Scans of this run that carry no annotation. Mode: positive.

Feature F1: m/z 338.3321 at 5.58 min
mz = [256.249, 257.253, 338.331]
abundance = [1000, 177, 206]

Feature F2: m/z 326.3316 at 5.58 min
mz = [256.249, 257.253, 326.331]
abundance = [471, 96, 1000]

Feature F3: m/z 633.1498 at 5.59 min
mz = [73.013, 105.041, 117.042, 119.059, 149.019, 173.112, 217.088, 223.047, 224.048, 225.036, 226.034, 231.100, 284.997, 286.002, 286.996, 298.300, 299.050, 300.059, 301.048, 305.006, 317.205, 338.332, 355.062, 356.063, 357.059, 358.063, 359.021, 359.063, 360.018, 361.021, 371.096, 372.087, 373.090, 631.383, 631.439, 633.150]
abundance = [25, 33, 61, 43, 27, 19, 18, 61, 24, 24, 29, 20, 72, 20, 51, 89, 63, 44, 52, 21, 21, 28, 101, 55, 127, 23, 27, 22, 30, 60, 45, 18, 24, 37, 46, 1000]

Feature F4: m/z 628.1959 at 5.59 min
mz = [73.014, 91.026, 117.043, 119.059, 149.022, 167.033, 207.015, 223.047, 224.048, 225.027, 231.101, 266.987, 281.038, 284.999, 285.997, 286.994, 297.070, 299.050, 300.051, 301.046, 341.011, 342.012, 355.061, 356.061, 357.058, 359.020, 360.021, 361.018, 371.090, 372.091, 373.079, 430.086, 445.112, 625.034, 625.306, 626.390]
abundance = [69, 74, 201, 46, 105, 110, 57, 508, 102, 246, 49, 109, 69, 340, 50, 58, 84, 423, 92, 55, 103, 50, 1000, 346, 204, 288, 81, 43, 219, 84, 74, 51, 47, 128, 61, 60]

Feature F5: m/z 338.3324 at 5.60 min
mz = [256.249, 257.253, 338.332]
abundance = [1000, 164, 179]

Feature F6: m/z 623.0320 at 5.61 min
mz = [289.931, 331.944, 351.952, 353.947, 393.964, 413.970, 415.967, 455.982, 457.978, 475.990, 477.985, 540.004, 541.008, 558.014, 623.032]
abundance = [57, 101, 65, 37, 172, 115, 110, 172, 51, 175, 314, 874, 94, 280, 1000]

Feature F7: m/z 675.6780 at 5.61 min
mz = [256.250, 338.332, 339.336]
abundance = [156, 1000, 259]

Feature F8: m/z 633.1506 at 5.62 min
mz = [73.014, 117.042, 119.059, 133.075, 167.034, 223.047, 224.047, 225.044, 226.028, 227.025, 266.985, 268.983, 281.036, 282.041, 283.039, 284.997, 285.995, 286.995, 298.297, 299.051, 300.050, 301.047, 302.044, 338.333, 343.004, 355.061, 356.061, 357.058, 358.058, 359.020, 361.018, 372.099, 373.090, 431.087, 631.380, 633.150]
abundance = [22, 31, 26, 21, 26, 66, 46, 59, 22, 38, 21, 23, 30, 17, 20, 57, 32, 54, 82, 60, 38, 68, 19, 55, 31, 104, 88, 228, 49, 39, 52, 18, 42, 16, 29, 1000]

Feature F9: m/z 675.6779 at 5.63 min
mz = [256.249, 338.332, 339.335]
abundance = [151, 1000, 248]

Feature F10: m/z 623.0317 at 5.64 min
mz = [269.924, 289.931, 291.926, 331.944, 351.952, 353.947, 393.963, 395.959, 413.972, 415.967, 455.984, 457.978, 475.989, 477.985, 478.984, 540.004, 541.006, 558.015, 623.032]
abundance = [40, 65, 47, 111, 67, 40, 193, 37, 126, 126, 153, 58, 186, 319, 45, 898, 119, 282, 1000]

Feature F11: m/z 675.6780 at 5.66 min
mz = [256.249, 338.332, 339.335]
abundance = [166, 1000, 250]

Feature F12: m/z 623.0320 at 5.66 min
mz = [289.932, 331.944, 351.951, 393.963, 413.971, 415.966, 455.982, 457.979, 475.990, 477.985, 478.985, 540.004, 541.006, 558.015, 623.032]
abundance = [46, 86, 56, 170, 96, 100, 151, 52, 173, 305, 35, 802, 95, 257, 1000]

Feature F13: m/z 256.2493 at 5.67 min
mz = [74.027, 83.055, 88.045, 100.046, 102.062, 116.081, 135.093, 144.114, 158.133, 256.249]
abundance = [21, 17, 122, 13, 125, 47, 13, 26, 31, 1000]

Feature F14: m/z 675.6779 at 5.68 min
mz = [256.250, 338.332, 339.336]
abundance = [191, 1000, 257]

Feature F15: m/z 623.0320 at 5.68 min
mz = [269.923, 287.936, 289.930, 331.943, 351.952, 353.946, 393.964, 413.970, 415.966, 455.983, 457.978, 475.990, 477.985, 540.004, 541.007, 558.015, 623.032]
abundance = [35, 36, 46, 94, 69, 43, 166, 122, 104, 163, 52, 175, 326, 805, 97, 253, 1000]

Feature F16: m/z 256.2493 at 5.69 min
mz = [83.053, 88.045, 102.062, 116.079, 130.096, 144.117, 172.148, 256.248]
abundance = [20, 91, 124, 47, 24, 28, 38, 1000]

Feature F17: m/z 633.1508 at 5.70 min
mz = [117.043, 118.045, 119.058, 133.075, 141.045, 147.019, 169.081, 173.111, 205.105, 223.049, 225.043, 226.037, 231.103, 233.117, 265.179, 281.037, 285.996, 286.993, 296.279, 297.169, 299.057, 301.048, 301.198, 355.061, 356.064, 357.061, 358.056, 361.018, 630.324, 630.384, 630.429, 630.501, 631.385, 631.505, 633.149]
abundance = [412, 55, 158, 114, 50, 55, 53, 92, 47, 73, 97, 49, 55, 45, 41, 66, 59, 87, 57, 44, 62, 105, 47, 222, 126, 237, 68, 44, 41, 46, 50, 53, 83, 57, 1000]

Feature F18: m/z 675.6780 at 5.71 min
mz = [256.249, 338.332, 339.336]
abundance = [177, 1000, 250]

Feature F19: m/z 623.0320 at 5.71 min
mz = [289.930, 331.944, 351.951, 353.947, 393.963, 413.971, 415.967, 455.983, 457.978, 475.989, 477.985, 478.982, 540.004, 541.006, 558.015, 623.032]
abundance = [50, 87, 66, 41, 172, 120, 109, 146, 48, 166, 312, 40, 827, 87, 277, 1000]

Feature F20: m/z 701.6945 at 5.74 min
mz = [256.249, 338.332, 339.336, 361.319, 364.349, 365.353]
abundance = [147, 1000, 265, 41, 1000, 307]

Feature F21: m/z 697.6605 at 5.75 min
mz = [256.250, 338.332, 339.335, 360.315, 361.316, 364.350, 365.353, 695.430]
abundance = [144, 990, 129, 168, 42, 1000, 160, 54]

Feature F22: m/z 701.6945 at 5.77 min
mz = [117.043, 205.081, 256.249, 338.331, 339.334, 364.349, 365.352, 366.355, 391.106, 427.103, 699.350, 699.415, 699.452]
abundance = [64, 41, 157, 982, 217, 1000, 223, 47, 61, 68, 42, 47, 47]

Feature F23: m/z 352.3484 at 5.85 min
mz = [270.266, 271.269, 352.347]
abundance = [1000, 148, 231]

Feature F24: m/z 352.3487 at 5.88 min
mz = [270.266, 271.269, 352.348]
abundance = [1000, 172, 252]

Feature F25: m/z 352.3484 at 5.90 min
mz = [270.266, 271.269, 352.348]
abundance = [1000, 178, 223]

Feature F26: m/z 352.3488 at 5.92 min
mz = [270.266, 271.269, 352.348]
abundance = [1000, 166, 216]

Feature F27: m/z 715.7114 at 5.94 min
mz = [117.043, 270.265, 352.348, 353.352, 364.349, 365.353]
abundance = [62, 149, 964, 276, 1000, 320]

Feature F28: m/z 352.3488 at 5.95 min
mz = [270.266, 271.269, 352.348]
abundance = [1000, 172, 199]

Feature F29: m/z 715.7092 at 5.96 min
mz = [117.043, 270.266, 352.348, 353.352, 364.350, 365.353, 441.122, 713.363, 713.445]
abundance = [119, 118, 896, 294, 1000, 207, 52, 46, 66]

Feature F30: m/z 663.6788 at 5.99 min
mz = [117.042, 270.265, 312.315, 313.319, 314.321, 329.102, 352.348, 353.351, 357.101, 389.127]
abundance = [56, 136, 1000, 242, 43, 76, 620, 162, 60, 72]

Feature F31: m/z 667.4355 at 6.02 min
mz = [117.043, 125.105, 131.063, 133.077, 135.091, 231.096, 283.092, 301.072, 311.092, 311.285, 312.313, 313.109, 313.315, 329.104, 330.109, 339.089, 352.346, 353.354, 357.098, 358.104, 389.126, 390.128, 611.439, 622.022, 664.434, 665.306, 665.418, 667.440]
abundance = [73, 69, 70, 68, 67, 60, 150, 91, 194, 55, 184, 68, 89, 1000, 245, 89, 116, 75, 900, 182, 688, 224, 56, 87, 102, 105, 467, 256]

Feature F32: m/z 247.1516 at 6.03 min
mz = [107.031, 119.057, 124.061, 125.064, 148.063, 165.097]
abundance = [93, 46, 1000, 101, 229, 69]

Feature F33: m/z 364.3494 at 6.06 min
mz = [69.036, 83.054, 95.056, 100.046, 107.057, 109.072, 114.063, 121.077, 123.091, 135.096, 149.109, 156.117, 165.957, 166.964, 199.947, 213.091, 253.180, 282.266, 283.271, 284.013, 284.282, 364.348]
abundance = [95, 280, 56, 74, 96, 158, 93, 79, 56, 65, 136, 74, 299, 177, 1000, 54, 57, 604, 133, 163, 233, 829]

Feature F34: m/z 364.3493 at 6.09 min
mz = [83.053, 86.030, 88.080, 95.055, 97.071, 105.043, 109.072, 111.089, 114.062, 117.042, 119.058, 121.074, 135.092, 149.108, 159.095, 165.955, 166.964, 177.145, 199.946, 224.022, 247.227, 265.242, 282.267, 283.266, 284.017, 284.282, 285.284, 364.348]
abundance = [140, 75, 55, 55, 75, 50, 147, 57, 135, 88, 50, 106, 63, 55, 58, 179, 278, 58, 1000, 64, 50, 58, 619, 116, 257, 373, 51, 719]

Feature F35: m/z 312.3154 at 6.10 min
mz = [116.081, 187.092, 228.216, 312.316]
abundance = [51, 70, 111, 1000]

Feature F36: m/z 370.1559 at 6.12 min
mz = [107.057, 119.059, 147.093, 163.127, 165.957, 166.965, 167.970, 199.947, 200.948, 201.943, 370.159]
abundance = [43, 41, 71, 59, 298, 250, 166, 1000, 77, 190, 89]

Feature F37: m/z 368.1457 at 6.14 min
mz = [165.956, 166.964, 167.969, 199.947, 200.951, 201.944, 284.282]
abundance = [298, 235, 75, 1000, 80, 122, 85]

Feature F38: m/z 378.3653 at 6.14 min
mz = [83.053, 95.056, 97.074, 100.044, 107.058, 109.073, 111.088, 114.063, 135.091, 149.112, 156.115, 166.099, 170.134, 184.112, 199.950, 261.243, 278.276, 279.254, 296.285, 297.277, 358.251, 378.364]
abundance = [116, 66, 49, 48, 65, 108, 67, 65, 65, 77, 73, 107, 49, 66, 47, 74, 47, 96, 140, 59, 78, 1000]

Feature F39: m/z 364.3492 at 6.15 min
mz = [83.054, 114.064, 121.073, 157.079, 165.956, 166.964, 199.946, 282.266, 283.269, 284.019, 284.282, 285.285, 364.347]
abundance = [57, 49, 58, 42, 162, 202, 1000, 189, 43, 105, 727, 41, 213]

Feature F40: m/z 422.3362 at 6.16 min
mz = [107.057, 114.100, 115.105, 119.060, 149.002, 149.110, 166.078, 184.114, 198.073, 310.205, 311.212, 312.194, 419.338, 420.320, 422.335]
abundance = [73, 459, 94, 53, 61, 55, 66, 55, 460, 1000, 127, 56, 66, 53, 281]

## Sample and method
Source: Moorena bouillonii
Acquired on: impact HD
Extract: dichloromethane-methanol (2:1)
Setting: Guam
Latitude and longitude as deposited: 13.44 N, 144.64 E
Shrimp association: nonshrimp
Material: cyanobacterial biomass
Data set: Moorena bouillonii extracts
